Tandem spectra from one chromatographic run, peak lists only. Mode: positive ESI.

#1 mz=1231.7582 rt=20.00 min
Major [> 15 %]: 1231.7585. Minor [≤ 15 %]: 169.0490, 1216.1876, 788.4550, 954.1084, 427.2460, 369.1996, 750.4090, 954.5688, 357.2083.

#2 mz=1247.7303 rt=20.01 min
Major [> 15 %]: 1247.7328. Minor [≤ 15 %]: 1228.1790, 977.5272, 1245.4471.

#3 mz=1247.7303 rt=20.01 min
Major [> 15 %]: 1247.7377. Minor [≤ 15 %]: 597.2289, 1026.5857, 773.7867, 1026.6423, 1175.6912, 810.8166.

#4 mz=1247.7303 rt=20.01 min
Major [> 15 %]: 1247.7307, 77.0380. Minor [≤ 15 %]: 712.4631, 806.4102.

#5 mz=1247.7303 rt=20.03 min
Major [> 15 %]: 1247.7346. Minor [≤ 15 %]: 1149.0255, 1100.4286, 356.0732.

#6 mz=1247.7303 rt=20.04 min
Major [> 15 %]: 1247.7355. Minor [≤ 15 %]: 134.0898, 791.2548, 970.5333, 887.5140, 460.2188, 1163.8654.

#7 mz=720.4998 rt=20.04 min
Major [> 15 %]: 720.5003, 674.4901, 582.4833, 89.0593, 718.5599, 349.2158, 679.4442, 630.1879. Minor [≤ 15 %]: 59.0626, 628.4891.

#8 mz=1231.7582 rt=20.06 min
Major [> 15 %]: 1231.7563. Minor [≤ 15 %]: 1216.6976, 1178.0918, 1187.6605, 1216.7458.

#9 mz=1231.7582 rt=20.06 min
Major [> 15 %]: 1231.7578. Minor [≤ 15 %]: 593.3889, 935.6255, 719.4054, 1212.7975, 735.3965, 141.1127, 351.2207, 734.4234, 997.9067.

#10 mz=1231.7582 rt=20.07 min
Major [> 15 %]: 1231.7600, 219.1761, 357.1756, 703.4244. Minor [≤ 15 %]: 824.9081, 1176.6913, 789.4481, 1188.6920, 955.5901, 260.1733.

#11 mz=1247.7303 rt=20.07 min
Major [> 15 %]: 1247.7307. Minor [≤ 15 %]: 1248.2030, 1247.6064.

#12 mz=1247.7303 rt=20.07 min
Major [> 15 %]: 1247.7314, 356.0677. Minor [≤ 15 %]: 962.8322, 962.8768, 955.3495.

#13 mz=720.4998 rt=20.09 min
Major [> 15 %]: 720.4974, 674.4908. Minor [≤ 15 %]: 674.3899, 675.4976, 700.8029, 676.5080, 674.8862, 423.2710, 685.4625, 628.4820.

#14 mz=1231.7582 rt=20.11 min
Major [> 15 %]: 1231.7495. Minor [≤ 15 %]: 261.1722, 513.2786, 1010.5944, 720.0516, 789.4377, 720.4118, 855.1640, 427.2410, 585.2311.

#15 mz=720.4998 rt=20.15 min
Major [> 15 %]: 628.4902, 674.4910, 629.4914, 421.2524, 676.4971, 720.4999, 630.4917, 341.2672, 675.5010, 217.0903.

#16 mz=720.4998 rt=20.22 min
Major [> 15 %]: 720.4984, 133.1011, 674.4910, 133.0856, 246.1421. Minor [≤ 15 %]: 702.7069, 523.4105, 353.2164, 629.4835, 643.1042.

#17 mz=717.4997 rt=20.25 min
Major [> 15 %]: 717.5005, 674.4935, 89.0578, 431.2881, 661.3070, 657.4858. Minor [≤ 15 %]: 279.1907, 133.0887, 699.4540, 442.4360.

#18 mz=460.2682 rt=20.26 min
Major [> 15 %]: 119.0854, 135.0788, 120.0870. Minor [≤ 15 %]: 281.1356, 115.0748, 111.0437, 415.2110, 229.1575.

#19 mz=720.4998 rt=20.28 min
Major [> 15 %]: 720.4971, 240.2307. Minor [≤ 15 %]: 675.4984, 679.5645, 305.2234, 174.1558, 513.4362, 161.1147, 696.4144, 677.5068.

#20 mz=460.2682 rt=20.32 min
Major [> 15 %]: 119.0849, 135.0784. Minor [≤ 15 %]: 120.0873, 89.0582, 415.2090, 133.0853, 129.0536, 173.0946.

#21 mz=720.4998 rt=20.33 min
Major [> 15 %]: 628.4877, 629.4927, 674.4934, 720.4975, 145.0979, 87.0454, 675.5065. Minor [≤ 15 %]: 140.1129, 630.4981, 606.5054.

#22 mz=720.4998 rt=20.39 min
Major [> 15 %]: 720.4974, 674.4960. Minor [≤ 15 %]: 211.1158, 628.4824, 146.0996, 233.1729, 679.4530, 629.4827, 677.4370, 705.9566.

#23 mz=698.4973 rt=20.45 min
Major [> 15 %]: 119.0842, 681.4719, 682.4672. Minor [≤ 15 %]: 683.4724, 120.0882, 660.2788, 606.5147, 136.0852, 179.1804, 655.4385.

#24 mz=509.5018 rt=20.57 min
Major [> 15 %]: 282.2770, 509.4986, 271.2754, 254.2455, 299.3036, 491.4941, 268.2628. Minor [≤ 15 %]: 300.3072, 327.1966, 212.2130.

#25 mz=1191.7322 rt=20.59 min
Major [> 15 %]: 1191.7307. Minor [≤ 15 %]: 1189.9370, 1151.2985, 1011.7311, 667.1678, 371.1016, 1026.0732, 593.2586.

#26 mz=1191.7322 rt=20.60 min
Major [> 15 %]: 1191.7263, 260.1707, 1174.0718, 356.0693. Minor [≤ 15 %]: 820.5031, 639.6063, 448.3396, 977.8105, 415.0688, 1102.7579.

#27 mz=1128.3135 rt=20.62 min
Major [> 15 %]: 430.0858, 355.0683, 1128.3121, 221.0824, 429.0881, 369.1175, 281.0520, 356.0666, 357.0689, 503.1013.

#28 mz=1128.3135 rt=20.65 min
Major [> 15 %]: 355.0677, 429.0865, 430.0862, 221.0821, 1128.3112, 295.1007, 431.0858, 297.1031. Minor [≤ 15 %]: 357.0656, 296.1026.

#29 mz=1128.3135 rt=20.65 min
Major [> 15 %]: 355.0679, 221.0833, 429.0865, 281.0493, 341.0158, 73.0469, 356.0710, 342.0176, 430.0873, 295.1012.

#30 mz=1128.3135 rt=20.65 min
Major [> 15 %]: 73.0465, 281.0489, 221.0829, 207.0313, 147.0656, 341.0178, 355.0676, 326.9636, 283.0483, 266.9990.

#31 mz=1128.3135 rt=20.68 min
Major [> 15 %]: 147.0654, 341.0181, 221.0823, 73.0465, 281.0490, 355.0684, 207.0322, 342.0160, 209.0280, 266.9984.

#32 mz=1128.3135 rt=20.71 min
Major [> 15 %]: 355.0726, 1128.3202, 429.0888, 281.0510, 221.0840, 503.1085, 222.0864, 356.0728, 357.0712, 295.1038.

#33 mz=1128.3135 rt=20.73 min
Major [> 15 %]: 355.0683, 1128.3123, 429.0880, 221.0857, 430.0839, 504.1018, 505.1038, 281.0493, 149.0620, 503.1012.

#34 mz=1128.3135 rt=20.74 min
Major [> 15 %]: 355.0690, 429.0889, 281.0505, 221.0832, 356.0699, 341.0165, 222.0880, 147.0649, 295.1015, 415.0357.

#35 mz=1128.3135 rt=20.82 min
Major [> 15 %]: 429.0874, 1128.3104, 355.0690, 281.0496, 503.1078, 221.0830, 295.1018, 356.0711, 505.1038. Minor [≤ 15 %]: 430.0827.

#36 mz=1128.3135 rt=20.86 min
Major [> 15 %]: 355.0694, 221.0837, 281.0502, 429.0875, 147.0652, 207.0317, 73.0468, 356.0699, 341.0162, 430.0889.

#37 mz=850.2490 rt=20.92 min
Major [> 15 %]: 355.0670, 372.1021, 297.0786, 371.0999, 503.1017, 430.0849, 445.1170, 73.0466, 373.0989, 295.0847.

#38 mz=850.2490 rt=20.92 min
Major [> 15 %]: 355.0689, 341.0190, 223.0604, 266.9995, 73.0472, 74.0465, 342.0193, 432.0804, 207.0290, 356.0723.

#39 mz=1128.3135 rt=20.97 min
Major [> 15 %]: 355.0685, 1128.3108, 429.0862, 281.0490, 430.0903, 221.0830, 503.1068, 504.1059, 295.1019. Minor [≤ 15 %]: 356.0725.

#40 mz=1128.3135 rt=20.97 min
Major [> 15 %]: 355.0681, 221.0834, 281.0504, 429.0870, 341.0176, 356.0695, 430.0888, 147.0656, 282.0511. Minor [≤ 15 %]: 431.0841.

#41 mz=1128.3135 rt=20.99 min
Major [> 15 %]: 355.0686, 281.0507, 221.0841, 429.0888, 341.0174, 147.0658, 356.0684, 295.1028, 430.0873. Minor [≤ 15 %]: 431.0850.

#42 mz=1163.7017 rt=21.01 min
Major [> 15 %]: 1163.6973. Minor [≤ 15 %]: 133.0827, 550.5543, 284.1537, 483.2187, 475.9926, 627.6083, 1107.0664, 880.4581, 396.2424.

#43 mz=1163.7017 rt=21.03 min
Major [> 15 %]: 1163.7041, 221.0814, 71.0847. Minor [≤ 15 %]: 281.2817, 687.4657, 907.6990, 341.0174, 484.8281, 393.2181, 795.8639.

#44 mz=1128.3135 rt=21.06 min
Major [> 15 %]: 355.0687, 221.0827, 281.0501, 429.0873, 430.0871, 356.0687, 341.0166, 207.0314, 295.1010, 431.0832.

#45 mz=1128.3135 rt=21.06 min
Major [> 15 %]: 73.0470, 221.0836, 281.0504, 147.0650, 341.0168, 355.0689, 207.0315, 266.9976, 282.0494, 326.9641.

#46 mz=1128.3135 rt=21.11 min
Major [> 15 %]: 355.0696, 1128.3104, 429.0862, 221.0821, 430.0885, 503.1057, 295.1019, 281.0517, 356.0712. Minor [≤ 15 %]: 1113.2794.

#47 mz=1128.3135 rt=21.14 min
Major [> 15 %]: 355.0686, 429.0881, 1128.3116, 295.1013, 281.0515, 221.0835, 356.0700, 503.1050, 430.0899, 431.0854.

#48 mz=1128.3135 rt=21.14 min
Major [> 15 %]: 221.0833, 355.0687, 281.0498, 429.0860, 341.0171, 356.0690, 207.0312, 430.0883, 147.0651, 282.0501.

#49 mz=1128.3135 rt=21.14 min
Major [> 15 %]: 221.0834, 73.0469, 341.0165, 281.0511, 355.0682, 147.0651, 207.0319, 266.9975, 282.0518, 222.0857.

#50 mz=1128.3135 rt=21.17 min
Major [> 15 %]: 355.0686, 429.0879, 1128.3098, 221.0839, 503.1058, 295.1013, 430.0899, 281.0503, 356.0681. Minor [≤ 15 %]: 282.0513.

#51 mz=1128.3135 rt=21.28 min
Major [> 15 %]: 355.0690, 429.0865, 1128.3138, 221.0831, 430.0899, 295.1007, 281.0508, 431.0877, 356.0687, 503.1048.

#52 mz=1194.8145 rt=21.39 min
Major [> 15 %]: 1194.8158. Minor [≤ 15 %]: 729.2933, 841.4098, 897.4767, 563.2248, 731.4098, 953.5377, 267.1212, 620.2905, 675.3470.

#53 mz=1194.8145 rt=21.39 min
Major [> 15 %]: 729.2924, 563.2274, 731.4168, 785.3557, 732.4182, 619.2867, 841.4127, 675.3539, 786.3509, 620.2904.

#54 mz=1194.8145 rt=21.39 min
Major [> 15 %]: 563.2282, 219.1746, 731.4166, 675.3513, 619.2891, 564.2285, 732.4155, 620.2935, 676.3521. Minor [≤ 15 %]: 844.5406.

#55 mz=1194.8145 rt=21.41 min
Major [> 15 %]: 1194.8107. Minor [≤ 15 %]: 563.2205, 786.3522, 785.3527, 219.1738, 731.4133, 898.4709, 343.0654, 841.4076, 564.2347.

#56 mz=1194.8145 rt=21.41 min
Major [> 15 %]: 563.2256, 731.4116, 729.2874, 675.3524, 619.2842, 785.3506, 676.3495, 732.4152, 841.4109, 564.2355.

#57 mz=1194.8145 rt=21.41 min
Major [> 15 %]: 563.2245, 219.1739, 731.4104, 675.3501, 619.2921, 527.2996, 732.4139, 564.2286, 220.1781, 620.2937.

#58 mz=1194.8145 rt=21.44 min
Major [> 15 %]: 1194.8152, 677.3519. Minor [≤ 15 %]: 619.2917, 563.2162, 842.4165, 731.2920, 732.4128, 620.2910, 1161.7574, 313.0194.

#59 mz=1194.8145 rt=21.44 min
Major [> 15 %]: 675.3495, 619.2847, 786.3541, 564.2247, 731.4131, 563.2263, 730.2908, 620.2946, 843.5439, 1194.8091.

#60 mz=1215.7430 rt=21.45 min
Major [> 15 %]: 1215.7419, 676.9887, 561.8458, 591.5699, 109.1007.

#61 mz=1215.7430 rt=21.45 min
Major [> 15 %]: 1215.7461, 313.2340, 358.0640, 313.9764, 371.0949, 374.9865, 1061.0732. Minor [≤ 15 %]: 954.7162, 342.0190, 581.2281.

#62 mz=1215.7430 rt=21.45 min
Major [> 15 %]: 258.0934, 1215.7430, 1080.7648, 330.1743, 207.0309, 687.5087. Minor [≤ 15 %]: 281.0523, 795.4174.

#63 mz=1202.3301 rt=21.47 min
Major [> 15 %]: 1202.3344, 429.0895, 430.0855, 281.0496, 185.1210, 504.1073, 355.0677, 295.1043, 370.1245, 579.1221.

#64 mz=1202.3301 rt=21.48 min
Major [> 15 %]: 355.0680, 221.0836, 281.0485, 357.0661, 429.0863, 341.0181, 356.0714, 430.0940, 418.0306. Minor [≤ 15 %]: 295.1027.

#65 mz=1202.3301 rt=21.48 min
Major [> 15 %]: 207.0319, 73.0466, 281.0511, 221.0834, 341.0174, 266.9998, 147.0659, 355.0728, 75.0427, 400.9878.

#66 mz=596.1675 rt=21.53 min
Major [> 15 %]: 355.0694, 73.0472, 356.0681, 561.4683, 400.9884, 536.5150, 221.0831, 281.0515, 359.0679, 69.0693.

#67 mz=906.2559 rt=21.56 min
Major [> 15 %]: 355.0673, 429.0871, 906.2551, 430.0883, 97.0633, 337.2670, 207.0281, 281.0483, 503.1049, 431.0791.

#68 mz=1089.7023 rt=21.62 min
Major [> 15 %]: 1089.7075. Minor [≤ 15 %]: 691.5056, 1026.9655, 1043.6909, 1045.2411, 998.5985, 783.5234, 399.7986.

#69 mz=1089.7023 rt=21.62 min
Major [> 15 %]: 1089.6996. Minor [≤ 15 %]: 85.0989, 131.0842, 263.2384, 409.2198, 71.0876, 140.1154, 704.4744, 1087.0022, 1044.7351.

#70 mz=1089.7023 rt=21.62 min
Major [> 15 %]: 1089.6986, 409.2192, 612.4591, 704.4799, 400.9808, 73.0460, 277.2167, 833.4692, 703.4692, 235.2045.

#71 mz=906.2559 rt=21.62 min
Major [> 15 %]: 355.0681, 429.0848, 906.2534, 430.0896, 431.0803, 357.0665, 221.0819, 281.0515, 356.0690. Minor [≤ 15 %]: 369.1232.

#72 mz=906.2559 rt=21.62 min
Major [> 15 %]: 73.0467, 281.0512, 341.0180, 266.9979, 221.0820, 283.0458, 355.0695, 149.0651. Minor [≤ 15 %]: 343.0131, 207.0328.

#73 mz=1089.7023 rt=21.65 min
Major [> 15 %]: 1089.7035, 918.5399, 342.0204, 109.1005. Minor [≤ 15 %]: 313.0162, 479.2049, 810.7372, 281.0809, 833.4634, 843.8008.

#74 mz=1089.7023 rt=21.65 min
Major [> 15 %]: 1089.7032, 265.1633, 99.1171. Minor [≤ 15 %]: 402.9743, 646.5070, 781.6468, 231.2137, 440.3701, 718.2900, 823.7448.

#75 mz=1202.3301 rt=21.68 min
Major [> 15 %]: 355.0706, 221.0837, 281.0487, 429.0872, 147.0652, 341.0159, 356.0740, 282.0527, 369.1202, 222.0851.

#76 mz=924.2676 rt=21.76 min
Major [> 15 %]: 371.1021, 445.1194, 355.0684, 429.0892, 372.1005, 430.0889, 373.0992, 223.0616, 447.1146, 356.0729.

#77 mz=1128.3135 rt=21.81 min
Major [> 15 %]: 1128.3112, 429.0874, 355.0690, 430.0884, 221.0841, 281.0508, 503.1060, 356.0709, 431.0872, 369.1180.

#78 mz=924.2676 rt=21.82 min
Major [> 15 %]: 73.0470, 281.0501, 341.0174, 266.9972, 355.0691, 147.0652, 207.0311, 223.0605. Minor [≤ 15 %]: 342.0128, 267.9998.

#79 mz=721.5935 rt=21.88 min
Major [> 15 %]: 121.0998, 721.5840, 261.2190, 185.0971, 85.0636, 440.4214. Minor [≤ 15 %]: 135.0816, 535.2673.

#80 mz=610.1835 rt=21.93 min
Major [> 15 %]: 355.0695, 221.0845, 356.0692, 357.0682, 281.0496, 222.0850. Minor [≤ 15 %]: 610.1807, 415.0346, 358.0667, 577.1278.

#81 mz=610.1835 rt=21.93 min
Major [> 15 %]: 73.0470, 147.0653, 221.0831, 266.9987, 281.0509, 268.0015, 282.0506. Minor [≤ 15 %]: 355.0687, 356.0696, 222.0860.

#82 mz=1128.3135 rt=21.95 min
Major [> 15 %]: 355.0689, 429.0885, 1128.3127, 221.0839, 430.0869, 281.0505, 356.0692, 503.1070, 295.1031. Minor [≤ 15 %]: 431.0821.

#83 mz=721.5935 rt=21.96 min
Major [> 15 %]: 721.5939. Minor [≤ 15 %]: 123.0911, 498.3608, 425.3617, 381.2794, 536.4257.

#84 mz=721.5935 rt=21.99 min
Major [> 15 %]: 721.5927. Minor [≤ 15 %]: 131.0710, 517.9413, 467.3141, 272.1808.

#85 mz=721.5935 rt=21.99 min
Major [> 15 %]: 721.5964. Minor [≤ 15 %]: 57.0711, 632.5300, 623.3707, 615.4893, 206.1521, 123.1173, 499.9186, 367.3444.

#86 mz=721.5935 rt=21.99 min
Major [> 15 %]: 133.1013, 157.0913, 59.0303, 409.2056, 135.1180, 444.3821.

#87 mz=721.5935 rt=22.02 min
Major [> 15 %]: 721.6006. Minor [≤ 15 %]: 59.0616, 153.1636, 296.2568, 505.5007, 448.3791, 604.4894, 687.6090, 679.5594.

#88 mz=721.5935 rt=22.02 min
Major [> 15 %]: 721.5992. Minor [≤ 15 %]: 183.1774, 59.0506, 85.1016, 513.5411, 481.5036, 565.3506, 676.5087, 676.4398.

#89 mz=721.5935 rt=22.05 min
Major [> 15 %]: 721.5959. Minor [≤ 15 %]: 115.1101, 69.0691, 480.4760, 258.2767, 655.3868, 553.2806, 540.7483, 706.4565, 719.5552.

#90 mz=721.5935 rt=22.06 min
Major [> 15 %]: 721.5939. Minor [≤ 15 %]: 57.0701, 441.2976, 209.1167, 513.2704, 115.0842, 73.0277, 71.0862, 395.3160, 511.4199.

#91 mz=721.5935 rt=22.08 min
Major [> 15 %]: 721.5947. Minor [≤ 15 %]: 59.0612, 95.0842, 71.0828, 85.0986, 629.4822, 481.2611.

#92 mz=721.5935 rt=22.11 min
Major [> 15 %]: 721.5931. Minor [≤ 15 %]: 235.1833, 89.0606, 247.2059, 517.2559, 706.5862, 677.5791, 363.2319, 453.2238, 703.6594.

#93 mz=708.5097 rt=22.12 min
Major [> 15 %]: 663.4521, 664.4534, 607.3892, 665.4598, 708.5101, 551.3231. Minor [≤ 15 %]: 495.2629, 608.3960, 383.1406, 217.0488.

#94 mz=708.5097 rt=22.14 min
Major [> 15 %]: 495.2636, 551.3270, 496.2671, 552.3298, 607.3890, 439.1998, 608.3918, 609.3975. Minor [≤ 15 %]: 57.0701, 497.2745.

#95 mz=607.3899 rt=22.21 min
Major [> 15 %]: 551.3277, 607.3879, 495.2638, 552.3303, 496.2673. Minor [≤ 15 %]: 148.0644, 356.0653, 365.3077, 89.0612, 590.5576.

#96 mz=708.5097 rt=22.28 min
Major [> 15 %]: 663.4513, 664.4556, 708.5102, 607.3895, 665.4604. Minor [≤ 15 %]: 608.3923, 551.3288, 495.2664.

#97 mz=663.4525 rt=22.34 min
Major [> 15 %]: 495.2638, 439.2024, 496.2683, 57.0700, 552.3307, 551.3264, 440.2050. Minor [≤ 15 %]: 383.1385, 497.2711, 553.3354.

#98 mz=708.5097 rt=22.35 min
Major [> 15 %]: 495.2625, 551.3270, 552.3303, 496.2694, 607.3901, 608.3922. Minor [≤ 15 %]: 440.2045, 495.2081, 439.2060, 57.0706.

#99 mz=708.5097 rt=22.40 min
Major [> 15 %]: 663.4479, 664.4552, 708.5107, 608.3904, 665.4618, 607.3881, 551.3241, 495.2624. Minor [≤ 15 %]: 496.2659, 245.0754.

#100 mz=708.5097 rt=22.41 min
Major [> 15 %]: 495.2646, 551.3292, 552.3301, 607.3914, 608.3890, 496.2723, 439.2006, 69.0693. Minor [≤ 15 %]: 312.3226, 497.2651.

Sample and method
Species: Tolypocladium inflatum
Mass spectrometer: 6545 Q-TOF LC/MS
Preparation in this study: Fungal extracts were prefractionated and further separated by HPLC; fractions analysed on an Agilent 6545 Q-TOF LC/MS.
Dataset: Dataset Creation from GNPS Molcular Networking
